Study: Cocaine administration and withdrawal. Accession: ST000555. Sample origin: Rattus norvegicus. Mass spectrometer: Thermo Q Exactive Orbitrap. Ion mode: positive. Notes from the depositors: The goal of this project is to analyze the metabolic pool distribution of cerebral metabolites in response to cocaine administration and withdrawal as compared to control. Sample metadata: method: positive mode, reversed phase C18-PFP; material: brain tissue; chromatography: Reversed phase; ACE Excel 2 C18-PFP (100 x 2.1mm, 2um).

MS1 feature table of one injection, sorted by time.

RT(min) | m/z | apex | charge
2.49 | 261.2 | 1.4e5 | -
2.49 | 95.8 | 1.1e5 | -
2.49 | 576.2 | 5.3e4 | -
2.49 | 709.7 | 4.6e4 | -
2.49 | 433.0 | 4.1e4 | -
2.50 | 359.4 | 1.5e5 | -
2.50 | 354.1 | 6.5e4 | -
2.50 | 360.4 | 6.0e4 | -
2.50 | 572.6 | 4.0e4 | -
2.50 | 425.9 | 3.9e4 | -
2.50 | 495.0 | 8.5e4 | -
2.50 | 660.2 | 4.2e4 | -
2.50 | 407.5 | 4.2e4 | 1
2.50 | 571.2 | 3.8e4 | -
2.51 | 659.6 | 9.4e4 | 1
2.51 | 543.0 | 5.3e4 | -
2.51 | 649.7 | 4.5e4 | -
2.51 | 628.0 | 4.5e4 | -
2.51 | 202.1 | 4.4e4 | -
2.51 | 218.1 | 4.3e4 | -
2.51 | 438.2 | 4.3e4 | -
2.51 | 366.7 | 3.9e4 | -
2.51 | 650.7 | 3.4e4 | -
2.52 | 593.1 | 3.4e4 | -
2.52 | 430.5 | 5.6e4 | -
2.52 | 488.6 | 5.3e4 | -
2.52 | 460.1 | 3.3e4 | -
2.53 | 361.9 | 5.4e4 | -
2.53 | 453.6 | 3.3e4 | -
2.54 | 730.1 | 5.2e4 | -
2.54 | 471.1 | 3.6e4 | -
2.54 | 524.5 | 3.5e4 | -
2.54 | 295.3 | 4.5e4 | -
2.54 | 179.3 | 4.0e4 | -
2.54 | 506.6 | 3.7e4 | -
2.55 | 486.4 | 1.3e5 | 1
2.55 | 402.5 | 1.2e5 | -
2.55 | 705.2 | 5.2e4 | 1
2.55 | 805.4 | 5.0e4 | 1
2.55 | 537.6 | 4.7e4 | 1
2.55 | 117.2 | 3.8e4 | -
2.56 | 91.2 | 4.2e4 | -
2.56 | 184.2 | 4.1e4 | -
2.56 | 414.1 | 9.7e4 | -
2.56 | 552.7 | 7.7e4 | -
2.56 | 300.1 | 7.6e4 | -
2.56 | 648.6 | 6.6e4 | -
2.56 | 399.2 | 6.2e4 | -
2.56 | 301.1 | 5.8e4 | -
2.56 | 609.5 | 5.2e4 | -
2.56 | 435.3 | 3.5e4 | -
2.56 | 299.2 | 3.4e4 | -
2.56 | 600.1 | 3.3e4 | -
2.57 | 363.3 | 1.1e5 | -
2.57 | 361.2 | 9.0e4 | -
2.57 | 649.2 | 8.9e4 | -
2.57 | 365.3 | 7.6e4 | -
2.57 | 192.2 | 7.4e4 | -
2.57 | 501.5 | 7.2e4 | -
2.57 | 442.4 | 6.7e4 | -
2.57 | 557.5 | 6.4e4 | -
2.57 | 652.0 | 5.9e4 | -
2.57 | 448.3 | 5.7e4 | -
2.57 | 440.9 | 4.9e4 | -
2.57 | 636.6 | 4.9e4 | -
2.57 | 362.2 | 4.8e4 | -
2.57 | 446.5 | 4.7e4 | -
2.57 | 637.5 | 4.5e4 | 1
2.57 | 581.5 | 4.3e4 | -
2.57 | 436.6 | 4.1e4 | -
2.57 | 272.2 | 3.8e4 | -
2.57 | 530.1 | 3.7e4 | -
2.57 | 286.0 | 3.7e4 | -
2.57 | 303.1 | 3.6e4 | -
2.57 | 398.5 | 3.6e4 | -
2.57 | 685.3 | 3.4e4 | -
2.57 | 229.1 | 3.4e4 | -
2.57 | 367.3 | 3.2e4 | -
2.58 | 151.2 | 1.3e5 | -
2.58 | 572.7 | 1.2e5 | -
2.58 | 558.7 | 6.8e4 | 1
2.58 | 433.2 | 6.5e4 | -
2.58 | 662.5 | 5.2e4 | -
2.58 | 258.1 | 5.2e4 | -
2.58 | 586.1 | 5.0e4 | -
2.58 | 381.1 | 4.9e4 | -
2.58 | 624.9 | 3.7e4 | -
2.58 | 840.4 | 3.6e4 | -
2.58 | 864.6 | 3.4e4 | -
2.58 | 639.9 | 3.4e4 | -
2.58 | 407.2 | 3.4e4 | -
2.58 | 643.9 | 3.3e4 | -
2.58 | 389.3 | 3.2e4 | -
2.58 | 373.9 | 1.1e5 | -
2.58 | 598.8 | 1.0e5 | -
2.58 | 483.2 | 8.9e4 | 1
2.58 | 590.3 | 8.4e4 | -
2.58 | 577.1 | 8.4e4 | 1
2.58 | 843.4 | 7.5e4 | -
2.58 | 582.9 | 6.7e4 | -
2.58 | 729.6 | 6.4e4 | -
2.58 | 584.0 | 6.4e4 | -
2.58 | 445.0 | 6.3e4 | -
2.58 | 584.7 | 5.6e4 | -
2.58 | 626.4 | 5.5e4 | -
2.58 | 727.8 | 5.4e4 | -
2.58 | 726.6 | 5.4e4 | -
2.58 | 589.4 | 5.1e4 | -
2.58 | 795.3 | 5.0e4 | -
2.58 | 718.5 | 5.0e4 | -
2.58 | 245.0 | 4.8e4 | -
2.58 | 740.9 | 4.8e4 | -
2.58 | 657.5 | 4.7e4 | -
2.58 | 645.6 | 4.7e4 | -
2.58 | 799.6 | 4.6e4 | -
2.58 | 669.4 | 4.6e4 | -
2.58 | 630.5 | 4.5e4 | -
2.58 | 642.4 | 4.2e4 | -
2.58 | 455.4 | 4.1e4 | -
2.58 | 334.5 | 4.1e4 | -
2.58 | 774.6 | 4.1e4 | -
2.58 | 614.9 | 3.9e4 | -
2.58 | 697.1 | 3.8e4 | -
2.58 | 757.8 | 3.6e4 | 1
2.58 | 846.8 | 3.4e4 | -
2.58 | 579.1 | 3.3e4 | -
2.59 | 207.2 | 1.5e5 | -
2.59 | 110.2 | 1.3e5 | -
2.59 | 444.5 | 1.2e5 | 1
2.59 | 590.0 | 1.1e5 | -
2.59 | 803.1 | 9.4e4 | 1
2.59 | 274.0 | 8.5e4 | 1
2.59 | 667.5 | 7.6e4 | -
2.59 | 728.6 | 7.1e4 | -
2.59 | 588.9 | 6.4e4 | -
2.59 | 560.9 | 6.2e4 | -
2.59 | 601.8 | 6.1e4 | -
2.59 | 367.0 | 6.0e4 | -
2.59 | 602.9 | 6.0e4 | 1
2.59 | 622.5 | 5.8e4 | 1
2.59 | 789.4 | 5.1e4 | -
2.59 | 654.0 | 5.0e4 | 1
2.59 | 666.7 | 4.9e4 | -
2.59 | 315.3 | 4.7e4 | -
2.59 | 722.5 | 4.7e4 | -
2.59 | 924.6 | 4.0e4 | -
2.59 | 938.6 | 3.8e4 | -
2.59 | 386.8 | 3.5e4 | -
2.60 | 591.0 | 1.5e5 | -
2.60 | 768.2 | 1.4e5 | 1
2.60 | 373.4 | 1.2e5 | -
2.60 | 545.6 | 1.1e5 | 1
2.60 | 444.1 | 1.0e5 | -
2.60 | 316.0 | 9.7e4 | 1
2.60 | 302.0 | 8.6e4 | -
2.60 | 635.1 | 6.7e4 | -
2.60 | 676.2 | 5.6e4 | 1
2.60 | 393.2 | 4.4e4 | -
2.60 | 694.6 | 4.3e4 | -
2.60 | 372.2 | 4.2e4 | -
2.60 | 842.8 | 3.8e4 | -
2.60 | 443.4 | 3.3e4 | -
2.60 | 682.4 | 3.3e4 | -
2.60 | 756.3 | 3.3e4 | -
2.60 | 695.5 | 3.3e4 | -
2.60 | 817.7 | 1.1e5 | 1
2.60 | 521.7 | 9.7e4 | -
2.60 | 767.8 | 7.6e4 | 1
2.60 | 605.1 | 5.1e4 | -
2.60 | 512.4 | 4.5e4 | -
2.60 | 341.4 | 4.4e4 | -
2.60 | 665.6 | 4.3e4 | -
2.60 | 625.4 | 4.1e4 | -
2.60 | 413.2 | 3.6e4 | -
2.60 | 287.1 | 3.5e4 | -
2.60 | 615.9 | 3.2e4 | -
2.61 | 545.3 | 9.4e4 | -
2.61 | 708.0 | 9.1e4 | -
2.61 | 770.0 | 5.3e4 | -
2.61 | 706.7 | 4.1e4 | -
2.61 | 701.7 | 3.5e4 | -
2.61 | 541.4 | 3.4e4 | -
2.61 | 854.2 | 3.4e4 | -
2.62 | 217.1 | 1.1e5 | -
2.62 | 670.0 | 7.0e4 | -
2.62 | 796.6 | 6.5e4 | -
2.62 | 319.4 | 5.5e4 | -
2.62 | 447.4 | 4.1e4 | -
2.62 | 291.3 | 4.0e4 | -
2.62 | 318.2 | 3.5e4 | -
2.62 | 432.5 | 1.5e5 | -
2.62 | 711.0 | 1.2e5 | -
2.62 | 648.1 | 1.1e5 | -
2.62 | 195.1 | 9.3e4 | -
2.62 | 707.6 | 4.0e4 | -
2.62 | 447.1 | 3.4e4 | -
2.62 | 813.1 | 3.4e4 | -
2.63 | 709.5 | 8.4e4 | -
2.63 | 647.7 | 7.8e4 | -
2.63 | 947.4 | 7.0e4 | -
2.63 | 424.2 | 6.1e4 | -
2.63 | 242.4 | 5.4e4 | -
2.63 | 556.4 | 4.5e4 | -
2.63 | 629.4 | 4.4e4 | -
2.63 | 566.4 | 4.3e4 | -
2.63 | 502.1 | 4.0e4 | -
2.63 | 803.8 | 3.9e4 | -
2.63 | 305.3 | 3.8e4 | -
2.63 | 946.3 | 3.8e4 | -
2.63 | 501.1 | 3.3e4 | -
2.64 | 717.4 | 8.5e4 | 1
2.64 | 714.3 | 5.6e4 | -
2.64 | 948.7 | 4.4e4 | 1
2.64 | 585.6 | 4.3e4 | -
2.64 | 158.3 | 4.3e4 | -
2.64 | 182.1 | 3.9e4 | -
2.64 | 509.5 | 3.6e4 | -
2.64 | 485.9 | 3.6e4 | -
2.64 | 329.2 | 3.3e4 | -
2.64 | 453.7 | 9.0e4 | 1
2.64 | 333.1 | 5.5e4 | -
2.64 | 508.0 | 4.2e4 | -
2.64 | 602.8 | 4.1e4 | -
2.64 | 748.3 | 3.9e4 | -
2.64 | 626.5 | 3.4e4 | -
2.65 | 581.4 | 1.2e5 | 1
2.65 | 956.4 | 7.9e4 | -
2.65 | 415.1 | 6.9e4 | -
2.65 | 414.0 | 6.6e4 | -
2.65 | 311.3 | 5.5e4 | -
2.65 | 817.0 | 4.4e4 | -
2.65 | 439.5 | 3.8e4 | -
2.65 | 631.4 | 3.6e4 | -
2.66 | 720.3 | 1.0e5 | -
2.66 | 899.8 | 6.5e4 | -
2.66 | 570.8 | 4.7e4 | -
2.66 | 152.2 | 4.3e4 | -
2.66 | 520.4 | 1.4e5 | 1
2.66 | 725.0 | 1.2e5 | 1
2.66 | 600.9 | 8.3e4 | -
2.66 | 693.3 | 7.2e4 | -
2.66 | 900.7 | 6.7e4 | -
2.66 | 711.8 | 5.8e4 | -
2.66 | 626.1 | 5.5e4 | -
2.66 | 775.3 | 5.1e4 | 1
2.66 | 704.4 | 4.9e4 | -
2.66 | 327.2 | 4.5e4 | -
2.66 | 642.9 | 4.3e4 | 1
2.66 | 645.2 | 3.7e4 | -
2.66 | 475.1 | 3.6e4 | -
2.66 | 634.6 | 3.6e4 | -
2.66 | 721.6 | 3.5e4 | -
2.66 | 349.3 | 3.3e4 | 1
2.66 | 731.4 | 3.3e4 | -
2.67 | 580.3 | 1.4e5 | -
2.67 | 410.4 | 1.3e5 | 1
2.67 | 670.9 | 9.2e4 | -
2.67 | 671.5 | 8.8e4 | -
2.67 | 295.2 | 8.0e4 | 1
2.67 | 615.1 | 7.5e4 | 1
2.67 | 872.2 | 6.1e4 | -
2.67 | 587.4 | 4.9e4 | -
2.67 | 707.1 | 4.2e4 | -
2.67 | 540.5 | 3.6e4 | -
2.67 | 603.5 | 3.6e4 | -
2.67 | 966.2 | 3.5e4 | -
2.67 | 536.6 | 3.4e4 | -
2.67 | 573.4 | 3.2e4 | -
2.68 | 524.0 | 1.5e5 | -
2.68 | 623.0 | 1.4e5 | 1
2.68 | 467.4 | 7.6e4 | -
2.68 | 681.5 | 7.0e4 | -
2.68 | 541.1 | 5.5e4 | -
2.68 | 468.4 | 5.4e4 | -
2.68 | 209.1 | 4.9e4 | -
2.68 | 351.4 | 4.2e4 | -
2.68 | 418.2 | 3.3e4 | -
2.68 | 834.8 | 1.3e5 | 1
2.68 | 526.2 | 8.7e4 | -
2.68 | 527.2 | 5.7e4 | -
2.68 | 529.4 | 5.1e4 | -
2.68 | 795.7 | 4.7e4 | -
2.68 | 224.2 | 4.6e4 | -
2.68 | 523.2 | 3.4e4 | -
2.68 | 903.6 | 3.3e4 | -
2.69 | 627.4 | 9.1e4 | -
2.69 | 530.5 | 8.0e4 | -
2.69 | 502.5 | 7.5e4 | 1
2.69 | 757.0 | 6.8e4 | 1
2.69 | 375.2 | 5.1e4 | 1
2.69 | 712.2 | 4.4e4 | -
2.70 | 95.7 | 9.8e4 | -
2.70 | 488.6 | 9.5e4 | 1
2.70 | 765.6 | 7.8e4 | 1
2.70 | 538.0 | 4.9e4 | -
2.70 | 733.8 | 3.7e4 | -
2.70 | 834.0 | 3.6e4 | -
2.70 | 687.7 | 3.4e4 | -
2.70 | 651.1 | 5.8e4 | 1
2.70 | 267.2 | 3.9e4 | -
2.70 | 392.4 | 3.4e4 | -
2.71 | 195.9 | 1.3e5 | -
2.71 | 451.2 | 6.5e4 | 1
2.71 | 565.5 | 5.5e4 | -
2.71 | 688.8 | 4.3e4 | -
2.71 | 177.1 | 3.6e4 | -
2.71 | 522.8 | 3.4e4 | -
2.72 | 674.4 | 1.1e5 | -
2.72 | 357.2 | 6.1e4 | -
2.72 | 539.6 | 5.4e4 | -
2.72 | 682.4 | 5.0e4 | -
2.72 | 718.7 | 4.7e4 | -
2.72 | 449.7 | 4.5e4 | -
2.72 | 644.1 | 3.9e4 | -
2.72 | 262.2 | 3.4e4 | -
2.72 | 598.0 | 1.0e5 | -
2.72 | 752.3 | 5.6e4 | -
2.72 | 212.2 | 4.7e4 | -
2.72 | 896.6 | 4.1e4 | -
2.72 | 588.0 | 3.4e4 | -
2.73 | 313.1 | 3.6e4 | -
2.73 | 770.5 | 3.3e4 | -
2.73 | 243.1 | 8.8e4 | -
2.73 | 723.8 | 7.0e4 | 1
2.73 | 345.1 | 6.0e4 | -
2.73 | 331.0 | 5.2e4 | -
2.73 | 698.4 | 5.1e4 | -
2.73 | 350.1 | 4.7e4 | -
2.73 | 380.0 | 4.5e4 | -
2.73 | 748.2 | 4.0e4 | 1
2.73 | 895.1 | 3.7e4 | -
2.73 | 769.6 | 3.6e4 | -
2.73 | 584.3 | 3.6e4 | -
2.73 | 824.9 | 3.5e4 | -
2.73 | 818.6 | 3.4e4 | -
2.74 | 343.9 | 1.5e5 | -
2.74 | 397.9 | 1.5e5 | -
2.74 | 156.2 | 8.9e4 | -
2.74 | 348.0 | 8.7e4 | -
2.74 | 367.8 | 7.8e4 | -
2.74 | 231.1 | 6.1e4 | -
2.74 | 722.2 | 5.8e4 | -
2.74 | 345.9 | 5.8e4 | -
2.74 | 368.9 | 5.1e4 | -
2.74 | 369.9 | 4.6e4 | -
2.74 | 288.4 | 4.3e4 | -
2.74 | 977.0 | 4.1e4 | -
2.74 | 638.5 | 4.0e4 | -
2.74 | 466.2 | 3.6e4 | -
2.74 | 850.1 | 3.3e4 | -
2.74 | 747.1 | 3.2e4 | -
2.75 | 940.0 | 6.9e4 | -
2.75 | 528.9 | 5.4e4 | -
2.75 | 994.3 | 4.8e4 | -
2.75 | 367.1 | 4.6e4 | -
2.75 | 940.7 | 4.4e4 | -
2.75 | 183.1 | 3.8e4 | -
2.75 | 351.0 | 8.9e4 | -
2.75 | 755.0 | 6.8e4 | -
2.75 | 907.9 | 5.9e4 | -
2.75 | 704.8 | 5.5e4 | -
2.75 | 705.6 | 5.2e4 | -
2.75 | 865.0 | 5.0e4 | -
2.75 | 231.9 | 4.8e4 | -
2.75 | 466.5 | 4.8e4 | -
2.75 | 435.0 | 4.5e4 | -
2.75 | 938.7 | 4.3e4 | -
2.75 | 627.7 | 4.0e4 | -
2.75 | 859.8 | 3.8e4 | -
2.75 | 633.1 | 3.5e4 | -
2.75 | 719.6 | 3.3e4 | -
2.75 | 769.0 | 3.2e4 | -
2.76 | 438.0 | 1.2e5 | 1
2.76 | 837.4 | 8.5e4 | -
2.76 | 801.9 | 6.3e4 | 1
2.76 | 658.3 | 5.7e4 | -
2.76 | 670.8 | 5.4e4 | -
2.76 | 692.7 | 5.3e4 | -
2.76 | 932.5 | 5.2e4 | -
2.76 | 647.8 | 4.9e4 | -
2.76 | 719.1 | 4.8e4 | -
2.76 | 818.2 | 4.8e4 | -
2.76 | 750.1 | 4.6e4 | -
2.76 | 577.7 | 4.2e4 | -
2.77 | 502.7 | 1.3e5 | -
2.77 | 573.6 | 7.8e4 | -
2.77 | 660.6 | 6.9e4 | -
2.77 | 814.7 | 6.1e4 | -
2.77 | 882.4 | 5.5e4 | -
2.77 | 184.1 | 5.4e4 | -
2.77 | 464.6 | 3.8e4 | -
2.77 | 805.3 | 3.4e4 | -
2.77 | 958.7 | 3.4e4 | 1
2.77 | 849.6 | 3.2e4 | -
2.78 | 836.8 | 8.6e4 | -
2.78 | 815.3 | 6.1e4 | -
2.78 | 662.5 | 5.3e4 | -
2.78 | 213.0 | 5.0e4 | -
2.78 | 152.2 | 4.3e4 | -
2.78 | 789.7 | 4.3e4 | -
